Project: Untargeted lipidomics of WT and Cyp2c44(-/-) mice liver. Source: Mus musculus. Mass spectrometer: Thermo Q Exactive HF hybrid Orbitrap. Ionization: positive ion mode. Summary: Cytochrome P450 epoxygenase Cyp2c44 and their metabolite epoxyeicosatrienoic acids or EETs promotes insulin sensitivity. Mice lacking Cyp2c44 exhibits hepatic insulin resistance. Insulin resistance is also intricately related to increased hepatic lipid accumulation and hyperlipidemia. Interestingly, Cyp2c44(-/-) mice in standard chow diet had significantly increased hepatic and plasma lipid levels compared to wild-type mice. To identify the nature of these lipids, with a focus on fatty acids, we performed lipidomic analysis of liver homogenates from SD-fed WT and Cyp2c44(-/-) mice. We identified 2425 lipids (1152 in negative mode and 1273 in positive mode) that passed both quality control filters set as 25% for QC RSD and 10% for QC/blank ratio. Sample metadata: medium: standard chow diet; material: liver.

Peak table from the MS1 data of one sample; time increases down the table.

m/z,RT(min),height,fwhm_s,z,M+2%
886.503,6.50,1.7e6,6,-,-
920.513,6.50,1.6e6,8,-,-
628.516,6.50,1.6e6,6,-,-
794.498,6.50,1.5e6,5,-,-
810.530,6.50,1.5e6,8,1,-
522.355,6.50,1.5e6,5,1,-
303.231,6.50,1.3e6,4,-,-
594.377,6.50,1.3e6,11,-,-
826.485,6.50,1.3e6,4,-,-
670.408,6.50,1.3e6,4,-,-
586.505,6.50,1.3e6,5,-,-
912.563,6.50,1.3e6,5,-,-
542.440,6.50,1.3e6,7,-,-
838.522,6.50,1.3e6,8,-,-
383.352,6.50,1.2e6,6,-,-
400.378,6.50,1.2e6,5,-,-
492.280,6.50,1.2e6,7,-,-
622.374,6.50,1.2e6,10,-,-
586.469,6.50,1.2e6,6,-,-
300.290,6.50,1.2e6,6,-,-
614.500,6.50,1.1e6,7,-,-
612.486,6.50,1.1e6,7,-,-
600.483,6.50,1.1e6,4,-,-
437.398,6.50,1.0e6,8,-,-
640.516,6.50,1.0e6,7,-,-
544.458,6.50,1.0e6,6,-,-
395.167,6.50,1.0e6,7,-,-
558.474,6.50,1.0e6,8,-,-
485.439,6.50,1.0e6,16,-,-
439.415,6.50,1.0e6,10,-,-
568.459,6.50,1.0e6,9,-,-
457.241,6.50,9.8e5,8,-,-
670.527,6.50,9.7e5,9,-,-
760.588,6.50,9.7e5,3,-,-
537.451,6.50,9.6e5,5,-,-
364.197,6.50,9.5e5,5,-,-
672.541,6.50,9.2e5,7,-,-
596.488,6.50,9.0e5,25,-,-
846.551,6.51,8.0e6,9,1,-
804.540,6.51,7.8e6,5,1,-
828.503,6.51,7.4e6,3,1,-
848.566,6.51,6.1e6,6,1,-
648.425,6.51,5.5e6,4,1,-
836.545,6.51,4.7e6,6,1,-
934.531,6.51,3.9e6,4,1,-
862.555,6.51,3.4e6,6,1,-
554.478,6.51,3.3e6,12,1,-
402.267,6.51,3.3e6,3,-,-
524.467,6.51,3.0e6,5,1,-
370.278,6.51,3.0e6,4,-,-
572.489,6.51,2.7e6,6,1,-
786.530,6.51,2.6e6,4,-,-
632.394,6.51,2.6e6,3,-,-
836.499,6.51,2.5e6,4,1,-
930.571,6.51,2.4e6,5,1,-
570.474,6.51,2.1e6,6,-,-
906.570,6.51,2.1e6,5,-,-
519.402,6.51,2.0e6,8,-,-
758.573,6.51,1.9e6,5,1,-
458.420,6.51,1.9e6,5,-,-
540.462,6.51,1.9e6,8,-,-
437.287,6.51,1.9e6,6,-,-
436.254,6.51,1.9e6,6,-,-
864.567,6.51,1.8e6,6,-,-
894.547,6.51,1.8e6,12,1,-
486.414,6.51,1.7e6,7,-,-
772.514,6.51,1.7e6,7,-,-
384.384,6.51,1.7e6,4,-,-
888.563,6.51,1.6e6,5,-,-
598.505,6.51,1.6e6,9,-,-
526.448,6.51,1.6e6,7,-,-
556.458,6.51,1.6e6,6,-,-
460.365,6.51,1.6e6,4,-,-
399.200,6.51,1.5e6,11,-,-
349.273,6.51,1.5e6,4,-,-
822.589,6.51,1.4e6,12,-,-
938.563,6.51,1.4e6,6,-,-
626.500,6.51,1.4e6,6,-,-
840.575,6.51,1.4e6,7,-,-
547.434,6.51,1.4e6,7,-,-
496.435,6.51,1.4e6,6,-,-
890.578,6.51,1.4e6,7,-,-
525.450,6.51,1.4e6,3,-,-
374.217,6.51,1.3e6,15,-,-
816.576,6.51,1.3e6,7,-,-
478.353,6.51,1.3e6,9,-,-
529.423,6.51,1.2e6,5,-,-
477.392,6.51,1.2e6,7,-,-
472.364,6.51,1.2e6,5,-,-
365.342,6.51,1.1e6,9,-,-
381.336,6.51,1.1e6,8,-,-
463.377,6.51,1.1e6,10,-,-
530.443,6.51,1.1e6,6,-,-
488.431,6.51,1.1e6,3,-,-
396.383,6.51,1.1e6,3,-,-
490.374,6.51,1.1e6,5,-,-
446.348,6.51,1.0e6,6,-,-
642.529,6.51,1.0e6,5,-,-
493.386,6.51,9.7e5,6,-,-
449.398,6.51,9.7e5,28,-,-
756.482,6.51,9.2e5,6,-,-
450.358,6.52,4.9e6,4,1,-
503.407,6.52,4.8e6,5,1,-
534.334,6.52,3.5e6,3,-,-
481.425,6.52,3.1e6,14,-,-
496.358,6.52,2.2e6,4,-,-
397.183,6.52,2.0e6,8,-,-
465.318,6.52,1.7e6,8,-,-
466.353,6.52,1.6e6,4,-,-
559.434,6.52,1.3e6,9,-,-
577.445,6.52,1.2e6,9,-,-
369.152,6.52,1.2e6,6,-,-
383.168,6.52,1.1e6,8,-,-
654.376,6.52,1.1e6,4,-,-
505.387,6.52,1.0e6,7,-,-
343.174,6.52,9.6e5,8,-,-
455.313,6.54,3.3e6,4,-,-
508.375,6.54,2.9e6,8,1,-
341.157,6.54,2.2e6,11,-,-
353.157,6.54,2.0e6,11,-,-
892.533,6.54,1.9e6,13,-,-
339.142,6.54,1.8e6,7,-,-
386.326,6.54,1.6e6,3,-,-
385.184,6.54,1.6e6,8,-,-
295.115,6.54,1.5e6,8,-,-
455.225,6.54,1.5e6,11,-,-
413.178,6.54,1.4e6,7,-,-
381.189,6.54,1.4e6,11,-,-
411.199,6.54,1.4e6,8,-,-
441.210,6.54,1.4e6,7,-,-
355.173,6.54,1.2e6,8,-,-
425.214,6.54,1.1e6,7,-,-
297.131,6.54,1.1e6,7,-,-
367.173,6.54,1.1e6,8,-,-
329.158,6.54,9.5e5,5,-,-
309.131,6.54,9.2e5,4,-,-
443.225,6.54,9.1e5,6,-,-
217.018,6.55,2.3e6,5,-,-
369.298,6.55,2.3e6,4,-,-
427.303,6.55,1.7e6,5,-,-
456.332,6.57,3.8e6,4,-,-
439.305,6.57,2.9e6,4,-,-
411.311,6.57,2.6e6,4,-,-
480.382,6.59,5.8e6,5,1,-
358.332,6.59,3.6e6,11,1,-
392.277,6.59,1.4e6,4,-,-
262.165,6.59,1.1e6,85,-,-
387.322,6.60,4.4e6,4,-,-
228.196,6.60,3.0e6,4,-,-
370.295,6.60,2.0e6,10,-,-
244.191,6.60,1.6e6,4,-,-
451.415,6.60,1.1e6,25,-,-
260.150,6.60,1.1e6,32,-,-
408.308,6.60,1.0e6,9,-,-
320.207,6.60,9.9e5,40,-,-
688.457,6.62,4.6e6,4,1,14
484.436,6.62,3.3e6,8,-,-
664.457,6.62,3.1e6,6,1,-
340.394,6.62,9.0e5,6,-,-
662.441,6.64,3.1e6,5,1,-
441.304,6.64,2.7e6,4,-,-
674.492,6.64,1.7e6,4,-,-
710.439,6.64,1.5e6,4,-,-
776.510,6.64,1.3e6,5,-,-
552.403,6.64,1.0e6,4,-,-
828.541,6.66,7.9e6,8,1,-
850.525,6.66,2.6e6,5,1,-
892.533,6.66,1.3e6,7,1,-
722.438,6.66,9.3e5,5,-,-
454.389,6.67,9.3e6,5,1,-
480.405,6.67,4.9e6,5,1,-
470.246,6.67,4.4e6,5,1,-
453.220,6.67,3.6e6,5,1,-
435.420,6.67,3.5e6,5,1,-
474.313,6.67,2.8e6,4,-,-
491.339,6.67,2.3e6,4,-,-
381.373,6.67,1.8e6,4,-,-
508.413,6.69,5.2e6,4,1,-
530.394,6.69,2.6e6,5,1,-
453.431,6.69,2.4e6,5,-,-
528.462,6.70,3.1e6,10,1,-
546.352,6.70,2.9e6,8,1,52
876.538,6.70,1.8e6,8,1,-
536.408,6.70,1.8e6,4,-,-
335.271,6.70,1.6e6,12,-,-
451.303,6.70,1.1e6,8,-,-
802.526,6.70,9.1e5,7,-,-
533.417,6.72,2.5e6,10,1,-
700.456,6.72,2.5e6,9,1,-
463.303,6.72,2.1e6,5,-,-
668.391,6.72,1.4e6,3,-,-
820.511,6.72,1.1e6,10,1,-
414.321,6.72,1.0e6,17,-,-
511.435,6.72,1.0e6,9,-,-
518.321,6.72,9.7e5,5,-,-
564.403,6.72,9.4e5,13,-,-
466.329,6.74,8.2e6,4,1,-
678.472,6.74,4.8e6,5,1,-
474.379,6.74,4.4e6,5,1,-
479.334,6.74,2.4e6,5,-,-
568.494,6.74,2.3e6,12,1,-
646.410,6.74,1.9e6,4,-,-
539.350,6.75,6.9e6,5,1,-
438.335,6.75,1.7e6,4,-,-
517.367,6.77,5.1e6,4,1,-
480.441,6.77,2.3e6,4,1,-
714.474,6.77,1.5e6,4,-,-
468.441,6.79,7.3e6,7,1,-
458.348,6.79,3.1e6,11,1,-
565.365,6.80,8.0e6,4,1,-
581.339,6.80,1.4e6,4,-,-
322.186,6.80,9.4e5,29,-,-
468.345,6.82,6.9e6,5,1,13
426.358,6.82,4.8e6,5,1,-
762.493,6.82,4.7e6,4,1,-
766.504,6.82,2.4e6,4,-,-
391.321,6.82,2.0e6,4,-,-
482.420,6.84,9.2e6,5,1,-
398.399,6.84,9.0e6,5,1,-
486.452,6.84,5.3e6,12,1,-
468.405,6.84,4.6e6,4,1,-
818.556,6.84,4.4e6,5,1,-
424.415,6.84,4.2e6,4,-,-
378.212,6.84,2.8e6,79,1,-
508.484,6.84,2.4e6,5,1,53
494.420,6.84,1.8e6,4,-,-
409.331,6.85,2.7e6,6,-,-
346.223,6.85,9.0e5,31,-,-
708.518,6.87,3.3e6,5,-,-
494.397,6.87,1.9e6,5,1,-
288.181,6.87,1.3e6,28,-,-
408.395,6.89,1.6e6,12,-,-
658.542,6.89,9.0e5,31,-,-
423.383,6.90,2.6e6,6,1,-
574.385,6.92,7.6e6,4,-,-
860.543,6.92,5.0e6,5,1,-
648.442,6.92,5.0e6,5,1,-
828.543,6.92,4.9e6,5,1,-
451.303,6.92,1.4e6,4,-,-
446.348,6.92,1.3e6,6,-,-
472.363,6.93,2.1e6,6,-,-
508.436,6.93,1.6e6,5,-,-
463.415,6.95,3.6e6,8,1,-
328.321,6.95,2.5e6,5,-,-
776.510,6.95,2.1e6,4,-,-
465.430,6.96,5.8e6,4,1,-
440.319,6.98,2.4e6,5,-,-
425.326,7.00,6.8e6,5,1,-
591.462,7.00,6.3e6,5,1,-
463.282,7.00,6.3e6,4,1,-
447.287,7.00,6.2e6,5,1,-
526.447,7.00,1.3e6,4,-,-
217.018,7.00,9.1e5,8,-,-
408.319,7.00,8.9e5,4,-,-
810.528,7.01,8.8e6,4,1,-
862.558,7.01,4.9e6,8,1,-
500.431,7.01,4.7e6,6,1,-
447.381,7.01,3.8e6,5,1,-
924.596,7.01,3.7e6,4,1,-
868.534,7.01,3.5e6,4,1,-
828.506,7.01,3.4e6,6,1,-
666.471,7.01,3.1e6,4,1,20
844.549,7.01,2.8e6,6,1,-
487.411,7.01,2.3e6,4,-,-
415.341,7.01,2.2e6,3,-,-
484.363,7.01,2.2e6,9,-,-
465.319,7.01,1.8e6,3,-,-
519.438,7.01,1.5e6,8,-,-
642.493,7.01,1.1e6,6,-,-
531.383,7.01,1.0e6,4,-,-
505.423,7.01,1.0e6,14,-,-
740.490,7.01,1.0e6,9,-,-
531.438,7.01,9.2e5,11,-,-
468.367,7.02,3.3e6,6,1,-
686.441,7.02,3.0e6,4,1,-
423.308,7.02,2.7e6,6,-,-
452.350,7.02,2.6e6,4,-,-
886.555,7.02,2.4e6,5,1,-
517.422,7.02,2.4e6,7,-,-
497.456,7.02,2.0e6,7,-,-
890.585,7.02,1.9e6,7,1,-
557.399,7.02,1.7e6,3,-,-
546.353,7.02,1.6e6,4,-,-
930.570,7.02,1.4e6,7,-,-
435.346,7.02,1.4e6,7,-,-
476.410,7.02,1.4e6,5,-,-
818.536,7.02,1.4e6,7,-,-
561.449,7.02,1.4e6,8,-,-
536.371,7.02,1.4e6,3,-,-
514.483,7.02,1.4e6,5,-,-
795.538,7.02,1.3e6,13,-,-
417.336,7.02,1.3e6,4,-,-
445.292,7.02,1.2e6,3,-,-
479.445,7.02,1.2e6,11,-,-
650.441,7.02,1.2e6,5,-,-
474.344,7.02,1.2e6,5,-,-
600.400,7.04,8.3e6,4,1,-
512.467,7.04,7.6e6,7,1,-
872.565,7.04,6.4e6,7,1,-
495.440,7.04,5.5e6,7,1,-
440.336,7.04,5.0e6,5,1,-
502.410,7.04,3.0e6,7,-,-
493.424,7.04,1.8e6,9,-,-
728.486,7.04,1.6e6,7,-,-
500.396,7.04,1.1e6,9,-,-
706.502,7.05,6.4e6,5,1,-
383.315,7.05,1.8e6,5,-,-
537.487,7.05,1.5e6,7,-,-
608.430,7.05,1.3e6,3,-,-
828.541,7.06,6.0e6,6,1,-
780.519,7.06,5.9e6,7,1,-
754.504,7.06,4.9e6,4,1,-
404.337,7.06,4.3e6,4,-,-
418.353,7.06,4.0e6,5,-,-
409.292,7.06,3.6e6,5,-,-
470.420,7.06,3.0e6,10,1,-
864.526,7.06,2.7e6,7,1,-
524.406,7.06,2.5e6,4,-,-
512.394,7.06,2.2e6,4,-,-
450.394,7.06,1.5e6,5,-,-
369.300,7.06,1.2e6,3,-,-
458.420,7.06,1.1e6,7,-,-
442.425,7.07,8.9e6,7,1,-
510.355,7.07,8.9e6,5,-,-
902.541,7.07,8.8e6,4,1,24
528.425,7.07,4.1e6,6,1,-
906.573,7.07,4.1e6,11,1,-
490.402,7.07,3.1e6,4,1,-
584.525,7.07,2.2e6,10,-,-
629.442,7.07,2.0e6,8,-,-
486.367,7.07,1.9e6,3,-,-
500.467,7.07,1.9e6,17,-,-
638.429,7.07,1.7e6,3,-,-
457.352,7.07,1.6e6,7,-,-
834.526,7.07,1.6e6,7,-,-
582.474,7.07,1.4e6,8,-,-
758.499,7.07,1.2e6,6,-,-
586.504,7.07,9.5e5,8,-,-
774.528,7.08,8.4e6,7,1,26
654.459,7.08,6.4e6,9,1,-
898.581,7.08,6.2e6,6,1,23
425.399,7.08,6.2e6,7,1,-
748.513,7.08,5.9e6,5,1,-
624.484,7.08,5.8e6,9,1,22
772.514,7.08,5.6e6,5,1,-
804.511,7.08,4.1e6,6,1,-
608.488,7.08,4.0e6,6,1,-
391.770,7.08,3.7e6,4,2,-
794.498,7.08,3.6e6,7,1,-
746.496,7.08,3.0e6,4,-,-
605.440,7.08,2.9e6,9,1,-
806.532,7.08,2.8e6,3,-,-
896.566,7.08,2.7e6,7,1,-
300.290,7.08,2.7e6,6,-,-
812.509,7.08,2.5e6,7,1,-
820.511,7.08,2.1e6,4,-,-
482.324,7.08,2.0e6,6,-,-
412.794,7.08,1.9e6,4,-,-
778.502,7.08,1.9e6,8,1,-
407.388,7.08,1.8e6,10,-,-
876.536,7.08,1.7e6,6,-,-
714.532,7.08,1.7e6,7,-,-
654.531,7.08,1.6e6,10,-,-
437.399,7.08,1.6e6,6,-,-
802.499,7.08,1.5e6,6,-,-
463.379,7.08,1.5e6,7,-,-
888.523,7.08,1.5e6,7,-,-
770.498,7.08,1.4e6,5,-,-
660.541,7.08,1.3e6,3,-,-
836.500,7.08,1.2e6,3,-,-
605.478,7.08,1.1e6,5,-,-
409.404,7.08,1.0e6,5,-,-
530.442,7.08,1.0e6,8,-,-
664.481,7.08,9.1e5,6,-,-
524.371,7.10,8.7e6,7,1,-
413.326,7.10,8.6e6,4,1,-
852.540,7.10,8.2e6,4,1,-
878.542,7.10,8.1e6,9,1,-
573.452,7.10,7.1e6,6,1,-
638.339,7.10,6.5e6,4,1,-
310.310,7.10,6.5e6,4,-,-
474.378,7.10,5.6e6,9,1,-
822.529,7.10,5.3e6,8,1,-
882.587,7.10,5.3e6,6,1,-
880.574,7.10,5.0e6,6,1,-
404.778,7.10,4.7e6,3,-,-
466.335,7.10,4.6e6,3,-,-
784.546,7.10,3.6e6,10,-,-
351.289,7.10,3.5e6,4,-,-
556.494,7.10,3.4e6,9,1,-
804.576,7.10,3.2e6,7,1,-
620.453,7.10,3.0e6,6,-,-
830.518,7.10,3.0e6,4,-,-
848.581,7.10,2.8e6,8,-,-
613.446,7.10,2.7e6,5,-,-
467.335,7.10,2.5e6,7,-,-
571.436,7.10,2.4e6,7,-,-
479.334,7.10,2.4e6,9,-,-
542.478,7.10,2.4e6,10,1,-
496.339,7.10,2.3e6,7,-,-
